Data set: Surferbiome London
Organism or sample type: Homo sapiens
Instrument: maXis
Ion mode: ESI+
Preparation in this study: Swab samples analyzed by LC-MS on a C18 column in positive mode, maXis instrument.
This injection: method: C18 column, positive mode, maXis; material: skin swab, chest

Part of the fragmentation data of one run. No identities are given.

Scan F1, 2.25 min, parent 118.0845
(87.5067 21.5) (111.8401 24.2) (118.0856 100.0)

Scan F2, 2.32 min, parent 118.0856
(85.7840 13.2) (96.7246 17.4) (100.0389 15.9) (102.6041 21.6) (118.0858 100.0)

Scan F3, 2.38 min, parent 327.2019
(116.0692 42.0) (133.0820 47.7) (184.0891 44.3) (197.1175 43.8) (215.1359 41.5)
(281.1739 40.3) (283.1540 40.3) (308.1577 52.8) (311.7062 39.2) (325.1618 100.0)

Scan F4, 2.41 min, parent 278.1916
(116.0692 42.0) (153.0926 76.1) (154.0805 40.9) (205.1034 38.6) (222.0807 38.6)
(227.0823 47.7) (233.1325 76.7) (243.1217 51.1) (244.1358 40.9) (278.1920 100.0)

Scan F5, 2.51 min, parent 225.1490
(99.0435 91.7) (113.0605 65.7) (123.0836 64.8) (133.0948 100.0) (140.0355 63.9)
(143.1044 87.1) (165.1317 73.1) (207.1423 75.0) (209.1535 97.2) (225.1527 75.9)

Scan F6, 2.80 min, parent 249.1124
(144.0582 12.3) (159.0811 12.7) (185.1126 13.2) (187.0768 11.4) (191.1106 10.9)
(195.1003 15.2) (231.1197 13.4) (232.1325 17.6) (233.1564 12.3) (249.1135 100.0)

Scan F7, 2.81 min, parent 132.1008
(86.0946 61.6) (87.0982 12.7) (95.0953 9.1) (103.0074 3.3) (113.0585 12.0)
(132.1004 100.0)

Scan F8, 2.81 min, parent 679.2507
(195.0632 6.7) (337.1041 41.2) (338.1094 11.6) (351.1747 6.1) (363.1419 6.4)
(365.1356 100.0) (365.1800 6.5) (366.1372 30.2) (367.1761 15.7) (381.1907 5.9)

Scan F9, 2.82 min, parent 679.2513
(149.0563 7.2) (311.1534 7.9) (337.1041 42.1) (337.1673 7.2) (338.1090 8.9)
(351.1701 7.6) (365.1364 100.0) (366.1403 18.9) (367.1712 16.4) (379.1734 7.9)

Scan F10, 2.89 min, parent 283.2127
(112.0853 48.2) (121.0289 3.5) (123.0402 4.1) (177.0932 3.3) (183.1029 3.2)
(207.0991 3.4) (225.1063 4.5) (247.1318 4.1) (267.1557 3.9) (283.2125 100.0)

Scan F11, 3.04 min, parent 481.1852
(137.0594 100.0) (151.0367 24.1) (181.0496 35.2) (222.0668 21.1) (265.0852 33.5)
(285.1170 36.6) (297.1111 72.2) (327.1237 20.6) (421.1608 35.8) (433.1596 26.0)

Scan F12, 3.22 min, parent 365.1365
(167.0686 12.0) (168.0703 12.1) (177.1155 9.5) (179.1059 10.0) (189.1009 8.7)
(251.1167 10.2) (318.1938 8.5) (336.1847 8.5) (363.1808 8.1) (365.1376 100.0)

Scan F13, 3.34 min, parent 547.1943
(181.0493 12.3) (182.0510 4.9) (185.0798 5.6) (233.0782 16.9) (335.1810 5.4)
(337.1052 100.0) (337.1946 3.8) (338.1078 21.3) (339.1128 4.2) (343.1017 4.2)

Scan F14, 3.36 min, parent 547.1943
(157.0993 2.5) (181.0493 5.0) (182.0510 2.8) (185.0809 2.3) (233.0779 12.6)
(337.1053 100.0) (337.1596 2.7) (338.1091 14.5) (339.1071 5.2) (339.1827 2.3)

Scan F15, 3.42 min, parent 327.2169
(97.0633 81.2) (107.0832 93.0) (109.0642 95.1) (125.0967 90.9) (151.1115 93.0)
(233.1538 70.8) (275.1600 86.1) (293.1783 75.7) (309.2086 100.0) (325.1985 84.0)

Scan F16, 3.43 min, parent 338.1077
(175.1254 16.7) (181.9620 16.0) (221.0835 25.9) (225.0709 18.4) (303.1573 17.7)
(305.0982 17.9) (316.0663 16.4) (328.6608 17.9) (336.1909 20.7) (338.1093 100.0)

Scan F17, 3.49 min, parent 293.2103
(93.0669 59.4) (109.0651 65.6) (109.1016 49.4) (120.0955 48.8) (150.1018 68.1)
(167.1409 100.0) (193.1602 60.6) (211.1278 53.8) (275.2015 63.1) (293.2135 68.1)

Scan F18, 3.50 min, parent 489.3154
(89.0579 42.2) (133.0861 100.0) (177.1117 59.4) (201.1315 27.0) (221.1363 27.3)
(305.1468 32.4) (472.2831 29.8) (480.8017 58.4) (481.3118 45.4) (487.2526 27.6)

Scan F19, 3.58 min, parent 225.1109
(99.0048 9.6) (127.0735 11.2) (133.0982 14.2) (137.0942 8.0) (149.0924 8.8)
(150.0920 8.6) (151.1117 14.3) (161.0962 10.1) (180.1404 9.9) (225.1078 100.0)

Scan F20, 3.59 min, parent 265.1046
(85.0694 23.6) (119.0851 37.3) (149.0572 50.9) (201.1249 42.2) (208.1120 24.0)
(221.1190 24.0) (247.0888 33.8) (247.1672 40.7) (249.1458 35.4) (265.1012 100.0)

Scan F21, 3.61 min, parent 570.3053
(184.0729 100.0) (185.0750 9.6) (186.0740 5.1) (201.1295 5.8) (209.1157 5.4)
(344.1790 5.0) (428.2047 6.8) (567.3099 9.6) (568.3196 5.2) (570.3043 63.9)

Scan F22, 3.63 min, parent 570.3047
(89.0562 14.3) (133.0850 17.3) (177.1113 8.4) (184.0730 100.0) (185.0736 11.6)
(331.1955 8.0) (359.1429 8.5) (567.3109 17.9) (568.3245 12.6) (570.3056 45.9)

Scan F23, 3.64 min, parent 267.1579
(83.0845 17.6) (95.0857 19.6) (140.1249 19.0) (183.1031 25.1) (185.1317 17.9)
(205.1646 22.3) (209.1136 18.7) (249.1517 24.0) (251.1478 17.9) (267.1552 100.0)

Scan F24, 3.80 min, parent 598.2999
(123.0786 13.4) (181.0484 11.6) (184.0735 100.0) (184.9775 8.5) (185.0770 9.2)
(307.1756 8.9) (519.2945 12.1) (595.3412 18.8) (596.3474 12.0) (598.2963 61.3)

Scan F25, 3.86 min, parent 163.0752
(97.0222 22.3) (100.0729 19.3) (105.0321 58.4) (106.0437 21.7) (125.9843 18.7)
(133.9586 16.6) (134.1105 19.6) (142.9154 16.3) (145.0726 19.6) (163.0764 100.0)

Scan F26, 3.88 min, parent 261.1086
(162.0043 22.2) (179.0882 23.9) (209.0625 22.2) (217.8620 28.0) (225.0471 22.2)
(227.1588 39.3) (243.1214 27.3) (243.1586 23.2) (254.0652 21.5) (261.1117 100.0)

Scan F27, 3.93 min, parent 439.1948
(183.0996 22.2) (213.1067 20.2) (233.0815 19.8) (239.1119 17.6) (291.1644 22.8)
(423.2563 18.0) (437.0395 17.0) (437.2504 56.2) (437.2854 51.1) (439.1955 100.0)

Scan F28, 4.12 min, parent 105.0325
(79.1335 27.7) (81.3935 26.2) (105.0321 100.0)

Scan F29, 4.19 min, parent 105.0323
(95.0488 11.3) (98.0470 10.8) (105.0328 100.0)

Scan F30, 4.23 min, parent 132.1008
(86.0950 100.0) (87.1036 18.1) (103.0536 13.8) (113.9627 25.8) (132.1012 71.5)

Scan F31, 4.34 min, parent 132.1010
(86.0943 31.0) (87.1000 10.1) (90.9504 9.6) (113.0606 13.5) (132.1005 100.0)

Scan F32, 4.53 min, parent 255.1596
(105.0307 41.9) (117.0913 27.5) (153.0926 28.2) (163.0749 100.0) (195.1392 64.8)
(219.2107 16.3) (235.1111 16.7) (239.1268 31.0) (240.1311 23.6) (255.1602 53.6)

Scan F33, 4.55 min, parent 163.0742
(105.0317 31.6) (106.0334 12.1) (108.9579 7.3) (122.1014 6.0) (131.0434 10.4)
(131.9005 6.1) (135.9723 4.5) (143.9938 6.0) (163.0747 100.0)

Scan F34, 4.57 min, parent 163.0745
(89.0420 12.0) (105.0330 43.9) (106.0333 7.5) (138.0314 9.6) (151.0701 15.0)
(163.0726 100.0)

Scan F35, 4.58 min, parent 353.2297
(123.0411 16.1) (157.1029 12.9) (168.0689 14.4) (184.0944 12.8) (187.0107 14.2)
(193.0804 16.1) (233.1595 13.6) (235.1597 22.2) (351.2131 31.4) (353.2289 100.0)

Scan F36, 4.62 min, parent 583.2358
(343.1488 17.5) (403.1743 22.4) (463.1971 20.7) (523.2141 18.3) (549.3115 20.7)
(563.3610 20.4) (580.3513 29.0) (581.2828 19.8) (581.3550 28.0) (583.2355 100.0)

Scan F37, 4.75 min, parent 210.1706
(105.0326 35.2) (113.0608 4.8) (133.0996 6.0) (149.0588 100.0) (149.1321 6.1)
(150.0626 7.1) (150.0897 5.5) (174.2007 5.0) (195.0912 4.9) (200.1292 11.3)

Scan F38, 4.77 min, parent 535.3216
(173.1318 17.3) (245.1417 17.7) (323.1902 19.9) (337.0992 22.9) (403.2160 17.7)
(419.2382 19.9) (461.2426 22.9) (477.2700 16.8) (533.2967 27.3) (535.3225 100.0)

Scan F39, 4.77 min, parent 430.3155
(151.1068 33.2) (159.1126 29.1) (227.1266 53.0) (228.1316 32.6) (233.0811 33.7)
(243.1564 34.5) (245.1354 100.0) (395.2805 51.4) (415.2412 40.2) (430.3178 47.0)

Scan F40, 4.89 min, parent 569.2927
(99.0421 10.2) (119.0867 9.6) (227.1287 9.8) (245.1354 14.0) (383.2130 11.3)
(409.2183 9.3) (533.3105 9.0) (566.3561 10.4) (567.3103 27.7) (569.2940 100.0)

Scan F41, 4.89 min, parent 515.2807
(109.0616 6.9) (253.1411 10.8) (261.1084 7.1) (267.1589 12.9) (269.1344 100.0)
(270.1412 13.0) (275.1994 6.8) (277.1782 12.6) (293.1722 7.0) (513.3175 8.9)

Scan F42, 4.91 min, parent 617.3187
(213.1108 55.6) (227.1281 100.0) (337.0983 52.0) (401.2146 43.6) (409.2216 53.8)
(411.1928 50.5) (415.2354 47.6) (429.2072 46.9) (431.2234 46.6) (615.3445 74.2)

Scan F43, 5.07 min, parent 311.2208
(97.0993 59.3) (99.0772 71.4) (105.0704 45.6) (275.2023 61.0) (293.2143 72.0)
(294.2102 52.2) (295.2143 76.4) (309.1639 78.6) (309.2009 52.7) (311.2179 100.0)

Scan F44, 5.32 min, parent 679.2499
(184.0736 27.2) (227.1236 17.2) (335.2253 10.7) (337.1031 64.0) (338.1058 10.4)
(365.1363 100.0) (366.1382 28.4) (471.2592 15.3) (623.3494 11.1) (677.3879 15.2)

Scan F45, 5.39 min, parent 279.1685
(95.0651 54.9) (127.0845 48.8) (175.1022 41.4) (187.0146 31.6) (195.0919 54.0)
(220.9123 31.6) (232.1203 34.4) (233.0764 39.5) (261.1649 56.7) (279.1678 100.0)

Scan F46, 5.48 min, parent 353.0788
(103.0760 19.7) (149.0547 23.9) (151.1126 29.2) (165.1286 21.6) (178.1052 26.2)
(178.1503 20.0) (199.1125 19.7) (291.1302 22.9) (335.2158 36.7) (353.0787 100.0)

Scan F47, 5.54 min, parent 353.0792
(109.0430 44.5) (179.0509 51.4) (188.1516 46.6) (209.1630 49.3) (217.1641 49.3)
(217.1905 45.9) (277.0923 44.5) (292.2336 44.5) (351.1761 42.5) (353.0753 100.0)

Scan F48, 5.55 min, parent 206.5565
(105.0311 100.0) (117.0887 34.3) (160.9912 73.6) (178.9982 58.4) (186.0497 34.8)
(187.1467 28.7) (195.0497 77.0) (196.1448 40.5) (197.0133 30.3) (204.0555 38.8)

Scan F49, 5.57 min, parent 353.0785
(98.9842 30.0) (179.1016 25.6) (180.0072 28.2) (201.0809 26.0) (276.2097 26.9)
(279.2342 33.9) (305.2234 26.0) (319.2195 37.5) (351.3315 27.3) (353.0768 100.0)

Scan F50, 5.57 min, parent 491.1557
(105.0328 14.1) (149.0598 18.5) (160.9905 9.9) (334.0963 100.0) (335.0984 13.4)
(371.0783 7.2) (389.0925 5.9) (455.2762 4.8) (475.1085 5.7) (476.1085 6.6)

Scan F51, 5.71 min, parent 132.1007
(84.9264 8.4) (86.0949 50.1) (87.0971 8.5) (97.0260 16.0) (114.0499 7.8)
(132.1013 100.0)

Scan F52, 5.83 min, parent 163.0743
(105.0321 98.1) (106.0375 18.3) (113.0839 17.3) (119.0499 47.1) (146.0838 16.1)
(163.0752 100.0)

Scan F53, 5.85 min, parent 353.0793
(77.9777 24.0) (125.0936 21.9) (127.0354 27.2) (230.1328 22.9) (243.1335 21.9)
(311.2009 22.2) (331.1945 66.3) (332.1944 33.3) (351.1167 100.0) (353.0758 63.1)

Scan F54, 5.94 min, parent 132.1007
(86.0942 100.0) (132.1008 79.5)

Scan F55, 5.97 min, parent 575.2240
(227.1262 12.6) (233.0785 24.3) (234.0839 6.0) (245.1363 6.2) (313.2712 11.4)
(365.1351 100.0) (366.1381 24.7) (521.3438 6.0) (538.3343 5.2) (539.3638 5.0)

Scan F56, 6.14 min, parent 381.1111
(109.0993 13.3) (153.1249 14.4) (174.1328 16.0) (184.1030 13.5) (209.1245 16.2)
(219.2082 13.1) (225.1817 14.4) (282.2777 16.9) (305.1682 13.5) (381.1128 100.0)

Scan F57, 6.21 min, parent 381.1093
(112.1198 12.0) (126.1251 12.5) (147.1138 11.0) (179.1438 11.0) (218.1229 14.3)
(282.9798 12.0) (361.2418 13.1) (363.2906 11.1) (379.1534 12.0) (381.1109 100.0)

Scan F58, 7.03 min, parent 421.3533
(89.0573 20.3) (133.0852 31.0) (162.9797 16.0) (177.1104 14.4) (180.9891 100.0)
(198.9973 15.1) (237.0525 25.4) (239.1501 47.2) (293.1125 16.9) (421.3556 57.7)

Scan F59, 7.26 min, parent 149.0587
(78.0270 1.4) (93.0727 4.1) (102.9489 8.9) (103.1002 8.0) (105.0323 27.2)
(105.0898 3.6) (123.0875 6.5) (149.0580 100.0)

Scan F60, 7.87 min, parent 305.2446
(105.0347 91.4) (106.0333 72.0) (109.8685 65.6) (154.0828 63.4) (167.0421 81.7)
(173.0976 72.0) (182.1162 100.0) (183.1193 61.3) (230.1146 68.8) (259.9059 57.0)
